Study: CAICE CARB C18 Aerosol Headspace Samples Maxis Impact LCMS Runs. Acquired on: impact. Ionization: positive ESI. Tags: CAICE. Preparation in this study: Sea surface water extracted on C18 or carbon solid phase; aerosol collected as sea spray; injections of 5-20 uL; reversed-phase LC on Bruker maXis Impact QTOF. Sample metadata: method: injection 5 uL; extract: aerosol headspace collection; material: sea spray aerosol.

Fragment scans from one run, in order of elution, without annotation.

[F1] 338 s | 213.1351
132.9584[100]; 211.1001[33]; 150.9713[30]; 142.9544[29]; 114.9478[28]; 211.1191[25]; 183.0865[21]; 158.9372[20]; 201.0885[19]; 131.9484[17]

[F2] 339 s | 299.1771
299.1800[100]; 145.0759[46]; 227.1180[37]; 271.1036[36]; 253.1785[34]; 211.0530[31]; 206.9593[30]; 270.0902[30]; 208.0994[28]; 215.2160[28]

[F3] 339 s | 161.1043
132.0686[100]; 131.0603[45]; 145.0754[35]; 133.0731[27]; 119.0593[17]; 146.0844[12]; 134.9735[6]; 99.9799[6]; 102.9666[6]; 98.9729[5]

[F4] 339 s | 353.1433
235.0979[100]; 263.1156[86]; 324.1187[54]; 338.1333[48]; 340.1432[39]; 249.1192[37]; 325.1268[36]; 170.0723[35]; 299.1177[35]; 339.1441[33]

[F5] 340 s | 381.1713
149.0232[100]; 133.0770[57]; 145.0758[39]; 233.1674[31]; 215.1532[26]; 134.0802[23]; 146.0807[23]; 301.1369[17]; 338.1561[15]; 215.1213[14]

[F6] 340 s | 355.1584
263.1174[100]; 235.0991[100]; 338.1374[50]; 262.1099[50]; 339.1349[48]; 353.1487[45]; 324.1251[39]; 352.1425[37]; 236.0997[35]; 249.1146[34]

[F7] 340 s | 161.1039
132.0686[100]; 145.0766[34]; 131.0603[30]; 133.0744[14]; 146.0825[12]; 119.0610[10]; 147.0855[7]; 143.0617[6]; 130.0385[6]; 127.0512[6]

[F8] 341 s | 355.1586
235.0979[100]; 262.1114[98]; 263.1148[98]; 339.1347[96]; 298.1177[69]; 236.1034[66]; 338.1407[57]; 324.1256[54]; 325.1178[54]; 299.1159[52]

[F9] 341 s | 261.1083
143.0616[100]; 98.9754[26]; 131.0560[13]; 116.0496[13]; 144.0677[12]; 235.1017[10]; 130.0417[9]; 132.0723[9]; 213.1393[8]; 119.0573[8]

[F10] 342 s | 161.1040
132.0680[100]; 131.0592[51]; 145.0761[34]; 146.0820[18]; 119.0626[16]; 104.0500[11]; 98.9717[6]; 159.0899[6]; 102.9303[5]; 133.0724[5]

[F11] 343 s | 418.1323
373.1209[100]; 401.1156[84]; 374.1260[40]; 402.1179[30]; 375.1314[9]; 403.1242[4]; 376.1333[2]

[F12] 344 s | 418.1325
373.1228[100]; 401.1170[63]; 374.1258[36]; 402.1191[17]; 375.1295[9]; 403.1229[2]; 300.0894[2]

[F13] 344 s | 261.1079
143.0613[100]; 98.9747[94]; 133.0767[38]; 119.0583[37]; 209.0300[34]; 233.0824[32]; 180.0684[32]; 132.0692[30]; 213.1374[30]; 158.9748[30]

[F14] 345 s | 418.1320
373.1217[100]; 401.1159[59]; 374.1253[36]; 402.1187[19]; 375.1292[8]; 403.1216[3]; 300.0891[3]

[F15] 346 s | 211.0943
185.0907[100]; 194.0707[99]; 207.0680[85]; 86.0815[82]; 130.9708[79]; 172.9722[79]; 96.9999[78]; 168.0053[78]; 183.0856[78]; 132.0695[75]

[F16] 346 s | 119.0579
119.0597[100]; 92.0491[15]; 93.0554[9]; 49.9432[6]; 91.0536[6]; 91.0365[5]; 90.0979[4]

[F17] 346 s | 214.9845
132.9593[100]; 142.9543[61]; 150.9692[34]; 114.9502[29]; 158.9354[27]; 131.9509[22]; 115.9547[17]; 161.0665[17]; 173.9601[15]; 170.0696[13]

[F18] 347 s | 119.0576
119.0604[100]; 92.0493[41]; 93.0508[15]; 59.9716[10]; 60.8899[9]; 94.0554[9]

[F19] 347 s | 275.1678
131.0616[100]; 173.9573[41]; 149.0699[37]; 132.0635[19]; 151.1577[16]; 145.0954[15]; 112.0283[15]; 177.1529[14]; 105.0555[13]; 198.1161[13]

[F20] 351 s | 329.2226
285.1195[100]; 187.0936[92]; 222.9948[81]; 322.0826[81]; 275.1122[78]; 164.9243[77]; 241.9382[75]; 149.0968[74]; 133.0815[73]; 107.0813[71]

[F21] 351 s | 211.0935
196.0978[100]; 184.0868[82]; 183.0841[79]; 130.9639[67]; 140.0533[54]; 160.9039[51]; 197.1148[50]; 130.0184[45]; 194.0758[45]; 60.9475[44]

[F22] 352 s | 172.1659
132.0695[100]; 131.0618[34]; 145.0763[21]; 119.0585[4]; 64.0572[3]; 91.0596[3]; 133.0782[3]; 47.9523[3]; 157.0727[3]; 144.1155[3]

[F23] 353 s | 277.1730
235.1714[100]; 179.1089[28]; 159.1168[24]; 217.1569[17]; 173.9539[16]; 147.0918[15]; 160.0702[12]; 179.0695[12]; 259.0661[11]; 221.0462[11]

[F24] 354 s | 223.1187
131.0566[100]; 161.0967[94]; 208.0997[73]; 146.0726[72]; 209.0963[67]; 133.1031[62]; 109.0658[56]; 149.0218[50]; 98.9755[49]; 115.0607[46]

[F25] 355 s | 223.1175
221.1193[100]; 208.1084[90]; 121.0671[89]; 158.9700[83]; 219.0917[81]; 209.0935[74]; 119.0576[70]; 209.0101[67]; 198.0641[64]; 148.0835[61]

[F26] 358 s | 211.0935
184.0935[100]; 195.0820[49]; 157.0785[44]; 179.0825[43]; 132.9690[42]; 142.0552[40]; 150.9746[40]; 130.0636[39]; 169.0665[37]; 173.0169[37]

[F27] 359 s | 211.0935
184.0920[100]; 149.9623[91]; 196.1008[75]; 167.0636[58]; 168.0709[58]; 130.9655[57]; 150.0426[56]; 91.0576[54]; 154.0986[53]; 181.0705[53]

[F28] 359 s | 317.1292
273.1142[100]; 274.1216[69]; 131.0066[54]; 177.1056[53]; 211.0736[52]; 252.1327[52]; 132.0732[48]; 170.9984[48]; 131.0618[48]; 247.0985[48]

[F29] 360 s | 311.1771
149.0232[100]; 209.1188[31]; 150.0267[31]; 125.0621[16]; 122.0164[11]; 169.9313[10]; 131.0748[9]; 191.1028[9]; 224.0957[9]; 269.0768[9]

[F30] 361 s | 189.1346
132.0687[100]; 159.0898[37]; 131.0589[22]; 146.0772[22]; 133.0676[19]; 145.9760[16]; 167.1406[16]; 133.0013[15]; 110.9681[14]; 155.0753[13]

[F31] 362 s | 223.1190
195.0937[100]; 196.0974[19]; 208.1013[17]; 207.0916[10]; 193.0748[6]; 181.0748[5]; 194.0865[5]; 209.1032[5]; 180.0647[5]; 149.0242[4]

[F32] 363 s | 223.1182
195.0918[100]; 196.0957[19]; 207.0918[16]; 208.0991[15]; 194.0853[12]; 209.1095[11]; 98.9725[11]; 168.0667[10]; 161.1009[10]; 206.1224[7]

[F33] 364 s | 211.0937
196.0996[100]; 167.0624[95]; 183.0956[90]; 197.1157[80]; 140.0361[71]; 195.0718[71]; 146.0866[66]; 133.9661[64]; 154.0691[63]; 126.9237[60]

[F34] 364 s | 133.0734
133.0772[100]; 92.0490[19]; 131.0616[7]; 93.0523[5]; 118.0525[4]; 61.0499[2]; 78.8966[2]; 116.9089[2]; 116.0504[2]; 119.0581[2]

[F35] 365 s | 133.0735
133.0774[100]; 131.0588[15]; 92.0495[13]; 118.0526[5]; 116.0514[4]; 106.0598[4]; 104.0485[3]; 105.1106[2]; 112.0010[2]; 107.8459[2]

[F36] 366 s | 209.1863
195.0888[100]; 105.0658[80]; 166.0829[78]; 207.1597[77]; 181.0826[75]; 170.0841[73]; 193.0410[71]; 124.9864[65]; 169.0173[65]; 192.9471[65]

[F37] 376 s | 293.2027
247.0998[100]; 149.0250[73]; 139.0401[68]; 168.9203[50]; 135.1124[48]; 167.9205[40]; 157.0588[39]; 150.0302[38]; 165.0569[38]; 131.9597[38]

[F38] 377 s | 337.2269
274.9674[100]; 98.9791[86]; 256.9647[76]; 244.0987[71]; 333.1207[71]; 234.9597[63]; 252.0759[62]; 261.0673[62]; 147.1219[58]; 227.9312[58]

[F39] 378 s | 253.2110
141.0894[100]; 119.0863[22]; 251.1359[22]; 145.1028[21]; 113.0608[20]; 168.9253[18]; 132.9580[17]; 127.0754[15]; 109.0727[14]; 133.1089[14]

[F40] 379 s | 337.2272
256.9617[100]; 299.1242[90]; 290.7032[89]; 244.0956[79]; 98.9843[76]; 177.1372[76]; 265.1085[76]; 297.2562[69]; 132.0670[68]; 249.1493[68]

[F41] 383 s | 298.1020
98.9718[100]; 184.0934[98]; 185.1114[91]; 172.0948[75]; 97.9916[71]; 252.1232[67]; 296.1192[65]; 122.0274[64]; 234.0876[62]; 281.1604[60]

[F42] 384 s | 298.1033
187.0916[100]; 172.0987[52]; 225.1410[45]; 284.1199[37]; 212.9990[35]; 161.0223[34]; 173.1079[32]; 265.1603[32]; 132.9574[31]; 161.1308[31]

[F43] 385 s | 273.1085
271.0975[100]; 173.1005[94]; 246.1062[83]; 170.0763[75]; 129.0428[74]; 257.0896[67]; 156.0688[62]; 271.1517[60]; 232.0958[59]; 256.0866[57]

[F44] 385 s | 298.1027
256.9610[100]; 185.1105[99]; 271.1021[80]; 161.0803[68]; 187.0859[68]; 166.0959[63]; 172.1050[63]; 217.0462[63]; 251.0757[63]; 123.1126[61]

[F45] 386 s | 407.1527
143.0600[100]; 389.1544[93]; 390.1679[43]; 145.0748[25]; 103.0333[13]; 301.1501[13]; 309.9019[13]; 172.1313[12]; 147.0351[12]; 231.9870[12]

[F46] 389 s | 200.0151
98.9749[100]; 99.9783[17]; 120.9074[16]; 161.0477[16]; 157.9798[13]; 170.0955[13]; 160.9493[12]; 100.9567[12]; 140.9600[11]; 105.0332[11]

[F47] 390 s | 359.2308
197.0847[100]; 274.9865[61]; 349.1026[60]; 149.0625[58]; 244.0269[58]; 105.0046[57]; 300.0947[57]; 132.0669[54]; 189.1431[54]; 229.0371[54]

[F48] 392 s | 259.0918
232.0873[100]; 129.0447[86]; 98.9740[46]; 131.0598[45]; 239.0453[21]; 241.1035[21]; 195.0188[20]; 159.0060[20]; 54.9851[19]; 257.0855[19]

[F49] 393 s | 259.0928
129.0458[100]; 232.0889[59]; 131.0619[54]; 147.0553[29]; 157.0658[25]; 130.0456[23]; 104.0481[16]; 102.0329[14]; 233.0950[12]; 158.9989[11]

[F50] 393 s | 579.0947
339.0333[100]; 349.0293[71]; 341.0306[52]; 350.0273[30]; 340.0338[27]; 351.0235[22]; 321.0212[16]; 579.1018[15]; 352.0302[12]; 396.0491[9]

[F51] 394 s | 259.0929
129.0458[100]; 131.0614[73]; 232.0902[54]; 130.0452[31]; 233.0924[27]; 147.0539[25]; 157.0650[21]; 98.9772[17]; 104.0484[15]; 241.1699[13]

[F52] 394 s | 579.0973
339.0313[100]; 349.0276[91]; 341.0324[79]; 351.0279[41]; 323.0208[36]; 342.0377[33]; 340.0374[28]; 321.0247[26]; 350.0286[20]; 352.1272[16]

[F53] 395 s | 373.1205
373.1229[100]; 242.0716[14]; 258.0660[13]; 245.0882[13]; 273.9365[13]; 304.1359[13]; 346.8707[13]; 127.0203[13]; 214.1362[13]; 291.1043[12]

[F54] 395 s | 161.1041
132.0698[100]; 131.0616[36]; 145.0761[21]; 133.0742[10]; 98.9734[10]; 119.0611[10]; 146.0842[7]; 131.0396[5]; 93.0517[5]; 95.0516[5]

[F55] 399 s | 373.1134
353.9532[100]; 256.1522[86]; 123.0816[85]; 210.9724[82]; 260.9579[80]; 207.0244[72]; 315.9450[71]; 142.9953[70]; 273.9554[70]; 333.1459[68]

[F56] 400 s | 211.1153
196.0990[100]; 195.0951[98]; 198.1145[87]; 194.0734[76]; 183.0927[60]; 197.1129[55]; 184.0902[54]; 116.9282[33]; 154.0696[32]; 100.9087[31]

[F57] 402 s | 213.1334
211.1216[100]; 197.1069[67]; 183.0942[62]; 132.9575[48]; 196.0992[44]; 142.9535[41]; 195.0980[34]; 131.9489[30]; 114.9506[21]; 150.9661[20]

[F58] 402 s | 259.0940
131.0634[100]; 98.9756[95]; 129.0438[91]; 201.1450[64]; 158.0100[55]; 120.0452[53]; 216.9221[53]; 174.9025[51]; 187.0922[49]; 195.9669[47]

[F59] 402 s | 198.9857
98.9769[100]; 116.9878[26]; 122.9517[18]; 99.0139[16]; 126.9630[16]; 182.0807[16]; 152.9651[15]; 119.0559[15]; 173.1110[15]; 134.9899[15]

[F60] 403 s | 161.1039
132.0693[100]; 161.1078[65]; 131.0614[45]; 145.0797[18]; 146.0808[15]; 98.9734[9]; 55.0220[8]; 89.1116[7]; 102.0365[7]; 119.0623[7]

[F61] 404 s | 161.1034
132.0695[100]; 131.0623[22]; 133.0718[21]; 145.0766[19]; 146.0852[15]; 119.0600[12]; 118.0664[8]; 115.8941[5]; 92.0471[5]; 44.9902[5]

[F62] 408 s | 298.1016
208.9918[100]; 272.1043[93]; 147.0904[84]; 98.9773[83]; 250.9844[61]; 256.0693[59]; 251.1483[58]; 167.0710[57]; 217.2367[55]; 172.1025[54]

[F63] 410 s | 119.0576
119.0614[100]; 92.0471[18]; 102.0273[7]; 45.0423[7]; 54.9011[6]; 85.0204[5]; 105.0190[5]

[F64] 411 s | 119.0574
81.8885[100]; 58.0453[88]; 92.0478[88]; 92.0624[80]; 79.9707[77]; 63.0867[64]

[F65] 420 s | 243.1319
98.9736[100]; 154.0640[16]; 116.9867[15]; 217.1576[15]; 167.1122[14]; 131.0725[14]; 162.9103[13]; 131.0520[13]; 226.1483[13]; 211.1284[12]

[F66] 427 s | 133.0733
133.0770[100]; 92.0490[23]; 131.0596[12]; 118.0533[7]; 93.0529[2]; 93.0745[2]; 93.0577[2]; 121.9878[2]; 124.0501[2]; 104.0431[2]

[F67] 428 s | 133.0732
133.0768[100]; 92.0490[21]; 131.0619[10]; 118.0510[5]; 104.0487[3]; 119.0625[3]; 69.0864[3]; 82.0073[3]; 86.9065[2]; 116.0440[2]

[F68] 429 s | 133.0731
133.0765[100]; 92.0489[36]; 118.0504[12]; 131.0624[11]; 93.0538[5]; 102.8940[3]; 130.0477[3]; 106.0649[3]; 116.0782[3]; 119.9101[3]

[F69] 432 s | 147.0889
132.0695[100]; 131.0614[55]; 119.0616[13]; 133.0721[9]; 104.0487[4]

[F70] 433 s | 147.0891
132.0697[100]; 147.0929[40]; 131.0614[34]; 119.0614[9]; 133.0721[8]; 104.0494[3]

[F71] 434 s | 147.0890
132.0695[100]; 131.0617[38]; 133.0718[12]; 119.0613[8]; 104.0494[3]

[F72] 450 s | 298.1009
174.1094[100]; 98.9732[89]; 89.9396[86]; 130.0455[82]; 256.9691[80]; 225.1150[79]; 270.1150[71]; 183.0562[68]; 197.9065[68]; 174.9051[67]

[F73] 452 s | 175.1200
132.0695[100]; 131.0611[23]; 145.0772[14]; 133.0707[13]; 146.0820[6]; 119.0602[5]; 159.0914[4]; 120.0652[4]; 160.0974[3]

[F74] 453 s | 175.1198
132.0688[100]; 131.0615[25]; 145.0750[18]; 133.0724[11]; 119.0620[5]; 159.0927[2]; 146.0845[2]

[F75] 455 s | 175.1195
132.0688[100]; 131.0614[33]; 145.0777[16]; 133.0724[15]; 146.0841[9]; 119.0604[4]; 104.0501[3]; 159.0914[3]; 98.9720[3]; 118.0517[2]

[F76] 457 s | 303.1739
121.0135[100]; 203.0918[38]; 153.0079[36]; 137.0088[31]; 171.0144[29]; 212.2386[23]; 178.9630[15]; 219.0833[15]; 249.9903[15]; 228.1055[15]

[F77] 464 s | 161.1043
132.0685[100]; 131.0634[30]; 145.0778[24]; 146.0830[13]; 119.0602[9]; 133.0709[8]; 132.0928[7]; 92.0490[5]; 55.9702[5]; 116.9863[4]

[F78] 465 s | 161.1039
132.0697[100]; 131.0611[42]; 145.0762[29]; 119.0612[26]; 146.0857[16]; 133.0695[10]; 104.0553[6]; 66.9380[6]; 133.1136[5]; 118.0600[5]

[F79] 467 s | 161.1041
132.0685[100]; 131.0604[33]; 145.0767[33]; 146.0840[16]; 92.0489[6]; 133.0684[6]; 46.9549[6]; 119.0624[6]; 120.0801[5]; 132.0076[5]

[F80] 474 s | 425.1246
343.1282[100]; 262.9843[31]; 104.9905[25]; 344.1269[17]; 376.3225[14]; 382.1350[14]; 100.9464[13]; 382.1078[12]; 282.9299[11]; 173.0843[10]

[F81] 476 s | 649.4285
282.2813[100]; 493.2664[95]; 556.2177[91]; 269.0136[89]; 123.8791[88]; 377.3144[86]; 395.1967[84]; 400.1018[84]; 588.0685[82]; 362.1621[81]

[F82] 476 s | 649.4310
392.1980[100]; 334.9800[87]; 466.1743[77]; 226.8717[76]; 358.9225[74]; 131.0651[73]; 355.1118[73]; 330.9307[71]; 355.1463[67]; 378.3425[67]

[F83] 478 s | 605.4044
343.1285[100]; 584.1455[65]; 161.0093[63]; 504.9862[60]; 204.1138[57]; 464.9949[57]; 603.4498[57]; 293.9835[55]; 302.7697[54]; 148.0854[52]

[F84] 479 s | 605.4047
483.1796[100]; 210.9460[59]; 549.8915[56]; 275.0686[53]; 262.9787[52]; 211.0009[50]; 293.9974[49]; 299.7087[47]; 564.8389[44]; 400.9264[43]

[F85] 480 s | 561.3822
559.5162[100]; 409.0261[98]; 281.2874[85]; 434.1664[83]; 465.0540[80]; 261.7711[77]; 282.2817[73]; 289.1625[71]; 392.9911[71]; 430.9680[71]

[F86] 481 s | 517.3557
413.9074[100]; 186.9914[94]; 147.1002[92]; 203.0392[89]; 437.9415[89]; 269.0023[86]; 256.9709[82]; 277.9692[79]; 373.8554[79]; 420.1773[77]

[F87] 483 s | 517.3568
186.9940[100]; 259.0220[70]; 405.7550[68]; 311.2965[57]; 263.0049[56]; 275.1020[56]; 148.0930[52]; 187.0297[51]; 376.9644[51]; 356.8586[49]

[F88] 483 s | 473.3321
311.1317[100]; 414.2227[88]; 252.0788[83]; 369.1476[83]; 340.0590[78]; 132.0647[77]; 136.0849[75]; 299.1242[75]; 349.0470[74]; 455.0800[71]

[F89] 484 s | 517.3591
186.9940[100]; 470.1130[73]; 460.9999[72]; 357.1442[67]; 128.9638[64]; 188.0018[64]; 283.0045[62]; 432.0438[62]; 292.9609[60]; 468.5363[59]

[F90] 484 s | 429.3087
262.9800[100]; 104.9911[76]; 200.0242[68]; 229.0553[63]; 184.8929[58]; 300.0674[58]; 385.1470[53]; 181.0732[52]; 261.0062[51]; 235.0744[50]

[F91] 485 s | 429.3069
186.9976[100]; 180.9554[86]; 349.2773[62]; 133.9844[60]; 184.8916[52]; 104.9938[50]; 395.9099[50]; 189.0475[49]; 380.2221[49]; 187.1085[46]

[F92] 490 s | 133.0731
133.0760[100]; 92.0479[13]; 131.0607[6]; 104.0468[5]; 118.0517[4]; 93.0519[4]; 107.0748[3]; 63.9138[3]; 106.0669[3]; 66.9362[3]

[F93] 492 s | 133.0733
133.0764[100]; 92.0504[23]; 131.0616[16]; 118.0541[12]; 126.8408[4]; 93.0563[4]; 99.9582[4]; 79.9653[4]; 73.0441[3]; 112.0221[3]

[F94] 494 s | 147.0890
132.0688[100]; 131.0611[49]; 147.0925[42]; 119.0612[12]; 133.0713[10]; 104.0494[3]

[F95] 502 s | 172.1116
132.0694[100]; 131.0609[43]; 145.0764[33]; 119.0639[6]; 145.1031[4]; 92.0549[4]; 146.0816[3]; 118.0645[3]; 152.0496[3]; 146.9631[3]

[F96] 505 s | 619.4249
475.9903[100]; 540.0094[89]; 393.9641[54]; 558.0126[53]; 477.9973[47]; 541.0169[42]; 413.9827[41]; 559.0106[36]; 519.9944[35]; 373.9735[35]

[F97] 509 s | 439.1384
357.1463[100]; 358.1523[19]; 217.1110[13]; 251.0131[13]; 340.2798[13]; 181.0199[11]; 375.1432[11]; 102.9143[11]; 227.0196[10]; 293.0273[10]

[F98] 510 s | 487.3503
467.0546[100]; 465.0372[79]; 322.9110[75]; 389.4128[75]; 202.8976[74]; 327.1125[74]; 291.1310[71]; 221.1999[68]; 133.0975[67]; 449.0346[67]

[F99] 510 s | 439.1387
357.1478[100]; 358.1526[32]; 427.0203[10]; 116.9692[10]; 353.1704[9]; 357.2572[9]; 382.1443[9]; 375.1441[8]; 399.1497[8]; 130.9747[8]

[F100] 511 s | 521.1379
357.1460[100]; 358.1581[31]; 357.0881[12]; 397.1261[10]; 398.1769[10]; 370.1429[10]; 147.0906[9]; 259.0984[9]; 473.0801[9]; 519.1079[9]

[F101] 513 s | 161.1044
132.0695[100]; 161.1081[53]; 145.0771[39]; 131.0611[33]; 120.0631[12]; 96.9436[7]; 105.0572[7]; 148.0936[7]; 104.0495[6]; 79.9336[6]

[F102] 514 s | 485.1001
482.7978[100]; 337.0460[89]; 299.1084[86]; 340.3359[86]; 465.0642[83]; 236.1315[82]; 323.0158[82]; 359.1590[80]; 148.0864[77]; 222.9846[77]

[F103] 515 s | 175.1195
132.0693[100]; 131.0610[27]; 145.0780[18]; 133.0719[9]; 119.0598[6]; 146.0827[4]; 159.0938[3]; 104.0474[3]

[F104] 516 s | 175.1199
132.0693[100]; 131.0607[36]; 145.0781[15]; 133.0737[14]; 119.0587[8]; 146.0838[5]; 159.0926[4]; 132.0224[2]

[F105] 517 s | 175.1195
132.0691[100]; 131.0611[30]; 145.0778[13]; 133.0739[8]; 119.0602[7]; 146.0842[3]

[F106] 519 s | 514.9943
186.9965[100]; 104.9879[41]; 147.0938[32]; 266.8856[26]; 268.9997[21]; 285.0802[18]; 293.9958[17]; 245.0045[16]; 271.9887[16]; 333.0059[16]

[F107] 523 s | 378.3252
165.1210[100]; 231.1762[100]; 248.2076[100]; 283.9355[100]; 343.2317[100]; 247.9915[98]; 253.0367[94]; 339.0191[94]; 235.1783[88]; 154.9936[87]

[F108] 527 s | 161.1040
132.0681[100]; 145.0768[36]; 131.0593[24]; 146.0860[13]; 131.0850[7]; 155.8093[7]; 120.0693[7]; 133.0736[7]; 104.0614[6]; 135.1056[6]

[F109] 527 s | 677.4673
551.3284[100]; 268.9995[96]; 186.9991[81]; 371.1729[66]; 320.0909[62]; 634.7498[55]; 344.9729[53]; 104.9876[49]; 534.0889[49]; 674.7749[49]

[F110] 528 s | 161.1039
132.0694[100]; 161.1079[90]; 131.0586[62]; 133.0687[35]; 146.0863[31]; 145.0766[19]; 66.0784[13]; 118.0276[12]; 128.9819[11]; 131.8867[11]

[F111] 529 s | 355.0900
227.0286[100]; 229.0233[50]; 237.0210[36]; 239.0169[23]; 241.0493[18]; 104.9905[12]; 230.0317[11]; 145.0957[11]; 205.1899[10]; 240.0103[10]

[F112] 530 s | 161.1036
132.0688[100]; 131.0608[20]; 145.0779[20]; 146.0870[16]; 133.0754[13]; 99.9085[8]; 119.0589[8]; 120.0649[7]; 132.0351[6]; 64.0094[6]

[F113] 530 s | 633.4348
631.5072[100]; 408.0100[82]; 454.2622[80]; 228.9893[76]; 161.0175[71]; 424.8864[71]; 631.3623[71]; 132.0648[67]; 468.1882[65]; 212.1527[64]

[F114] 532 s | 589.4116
587.5490[100]; 262.9776[27]; 529.9009[19]; 315.1786[18]; 204.9620[16]; 327.3427[15]; 527.8385[15]; 587.2757[15]; 358.9128[15]; 467.0700[15]

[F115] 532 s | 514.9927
186.9940[100]; 104.9932[24]; 268.9986[23]; 147.0991[19]; 184.8862[12]; 213.0104[11]; 128.1724[11]; 388.2011[11]; 270.0039[10]; 281.0244[10]

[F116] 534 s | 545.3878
447.4306[100]; 310.8795[87]; 518.2883[84]; 380.9481[81]; 146.0818[77]; 542.3649[74]; 425.3168[73]; 184.8920[66]; 339.9350[66]; 391.9913[66]

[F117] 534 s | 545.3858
135.0086[100]; 228.9895[94]; 542.3281[83]; 175.1172[80]; 177.1613[80]; 219.1817[78]; 335.9726[74]; 379.3238[74]; 211.9906[72]; 403.1007[69]

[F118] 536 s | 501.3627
187.0000[100]; 383.9077[57]; 329.1986[47]; 149.0192[41]; 278.8654[41]; 131.9736[40]; 386.9645[40]; 268.9994[39]; 321.1129[39]; 147.0902[39]
